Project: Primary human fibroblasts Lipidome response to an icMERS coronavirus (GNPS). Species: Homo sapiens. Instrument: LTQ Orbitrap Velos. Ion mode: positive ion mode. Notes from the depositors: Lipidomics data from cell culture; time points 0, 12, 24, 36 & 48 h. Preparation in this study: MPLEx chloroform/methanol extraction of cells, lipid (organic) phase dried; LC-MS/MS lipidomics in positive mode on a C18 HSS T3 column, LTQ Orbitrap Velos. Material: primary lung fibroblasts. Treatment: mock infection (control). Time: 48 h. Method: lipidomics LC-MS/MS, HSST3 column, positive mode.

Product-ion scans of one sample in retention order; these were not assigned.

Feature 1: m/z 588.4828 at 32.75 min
570.495 [66]
530.429 [999]
529.326 [169]
477.527 [48]
428.878 [49]
373.243 [57]
345.808 [55]
140.143 [47]
128.064 [53]
104.107 [67]

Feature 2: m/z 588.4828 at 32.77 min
579.638 [108]
571.577 [336]
570.565 [999]
553.539 [89]
544.592 [118]
543.510 [131]
530.528 [593]
529.449 [138]
528.473 [112]
476.524 [94]

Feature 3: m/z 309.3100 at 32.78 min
253.317 [703]
235.236 [308]
193.156 [549]
179.228 [267]
169.206 [254]
151.151 [622]
137.165 [695]
109.121 [999]
97.116 [767]
83.056 [496]

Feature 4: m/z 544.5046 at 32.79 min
544.505 [999]
432.380 [169]
432.238 [32]
431.384 [62]
405.369 [158]
319.259 [14]
293.244 [32]
154.120 [17]
140.143 [280]

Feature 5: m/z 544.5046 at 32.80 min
527.506 [96]
526.518 [138]
509.458 [43]
488.411 [223]
433.452 [95]
432.478 [999]
431.447 [82]
413.400 [52]
405.431 [495]
293.286 [45]

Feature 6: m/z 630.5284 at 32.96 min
519.200 [44]
518.423 [999]
476.461 [120]
475.454 [88]

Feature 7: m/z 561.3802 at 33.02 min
544.473 [194]
543.512 [999]
542.656 [168]
529.535 [179]
525.534 [137]
516.454 [97]
503.500 [337]
502.435 [211]
501.382 [461]
487.520 [96]

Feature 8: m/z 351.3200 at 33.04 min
333.373 [999]
321.346 [79]
315.355 [106]
305.372 [123]
281.282 [70]
267.265 [104]
249.234 [69]
239.260 [81]
225.182 [88]
207.192 [127]

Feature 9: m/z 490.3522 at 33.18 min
473.364 [999]
472.554 [276]
471.692 [47]
455.229 [236]
434.361 [44]
329.255 [140]
151.122 [79]

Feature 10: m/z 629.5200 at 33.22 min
615.587 [55]
518.506 [999]
476.509 [239]
475.491 [185]
363.347 [56]

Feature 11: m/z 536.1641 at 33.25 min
415.035 [392]
359.027 [160]
344.976 [252]
341.017 [86]
299.061 [999]
281.050 [636]
223.063 [105]
221.084 [110]
167.055 [162]
149.045 [563]

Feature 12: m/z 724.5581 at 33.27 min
724.550 [51]
692.477 [100]
630.529 [999]
518.405 [130]
255.230 [67]
227.200 [109]
199.168 [168]
184.073 [285]
171.137 [73]
133.085 [75]

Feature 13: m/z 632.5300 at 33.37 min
520.473 [917]
519.513 [999]
518.561 [205]
478.498 [103]
477.489 [238]
476.496 [187]
364.348 [49]

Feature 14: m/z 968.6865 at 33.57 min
283.262 [232]
255.231 [56]
227.200 [999]
199.169 [51]
171.137 [204]

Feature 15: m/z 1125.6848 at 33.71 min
1111.808 [686]
1108.902 [688]
1107.503 [855]
1104.475 [999]
1082.941 [473]
1079.624 [810]
1072.069 [581]
1067.084 [732]
869.619 [743]
791.438 [539]

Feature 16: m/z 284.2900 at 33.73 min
267.132 [416]
266.223 [999]
248.237 [288]
242.280 [114]
240.229 [104]
239.209 [124]
228.264 [64]
227.190 [63]
226.145 [81]
224.228 [281]

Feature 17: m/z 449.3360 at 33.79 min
432.355 [82]
431.437 [999]
419.376 [50]
413.429 [92]
403.492 [60]
393.415 [79]
391.417 [79]
389.335 [203]
375.368 [48]
123.114 [57]

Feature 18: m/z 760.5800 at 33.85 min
743.612 [144]
742.653 [175]
505.121 [201]
504.221 [93]
503.207 [61]
431.188 [111]
282.994 [81]
282.145 [99]
281.034 [186]
184.026 [999]

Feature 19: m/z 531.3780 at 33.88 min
514.422 [75]
513.454 [340]
495.337 [42]
489.438 [51]
476.275 [41]
475.299 [999]
473.442 [90]
471.481 [57]
443.428 [52]
419.249 [93]

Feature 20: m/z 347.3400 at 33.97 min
329.267 [999]
245.195 [199]
217.194 [157]
205.186 [139]
203.088 [485]
189.135 [131]
175.048 [462]
149.047 [607]
135.039 [459]
123.029 [204]

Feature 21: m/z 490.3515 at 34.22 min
473.421 [999]
471.556 [72]
455.365 [215]
378.363 [69]
329.195 [218]
151.133 [111]

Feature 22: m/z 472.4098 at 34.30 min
455.327 [999]
454.441 [812]
437.405 [182]
417.259 [377]
416.323 [270]
412.403 [135]
387.207 [140]
346.275 [168]
248.137 [338]
230.181 [119]

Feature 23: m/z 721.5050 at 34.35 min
551.327 [46]
497.306 [44]
185.076 [82]
184.073 [999]

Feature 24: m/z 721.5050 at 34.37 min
704.546 [392]
703.598 [781]
702.620 [337]
663.542 [566]
661.590 [468]
623.576 [335]
609.588 [275]
606.696 [498]
571.475 [999]
184.043 [800]

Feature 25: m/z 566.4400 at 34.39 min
549.550 [750]
548.510 [999]
534.358 [113]
531.612 [123]
513.352 [96]
508.621 [166]
507.770 [97]
506.469 [201]
369.423 [601]
366.437 [103]

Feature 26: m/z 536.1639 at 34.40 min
415.035 [177]
359.027 [132]
344.975 [326]
341.017 [86]
299.061 [999]
281.050 [611]
223.063 [89]
221.084 [109]
167.055 [171]
149.044 [622]

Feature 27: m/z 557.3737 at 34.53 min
557.374 [43]
501.311 [368]
445.249 [999]
389.186 [223]
295.145 [297]
239.082 [91]

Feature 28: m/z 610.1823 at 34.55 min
418.993 [68]
415.035 [100]
400.983 [110]
355.069 [999]
299.061 [209]
285.008 [277]
281.050 [136]
239.094 [151]
221.084 [251]
149.044 [163]

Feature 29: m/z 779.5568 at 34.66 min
761.600 [999]
735.694 [244]
720.537 [258]
719.520 [453]
681.527 [361]
655.837 [230]
638.526 [249]
629.725 [283]
593.664 [297]
445.146 [250]

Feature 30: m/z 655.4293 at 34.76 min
638.506 [657]
637.585 [678]
636.878 [258]
623.661 [166]
599.385 [999]
597.643 [463]
595.374 [266]
581.496 [159]
553.322 [190]
543.288 [297]
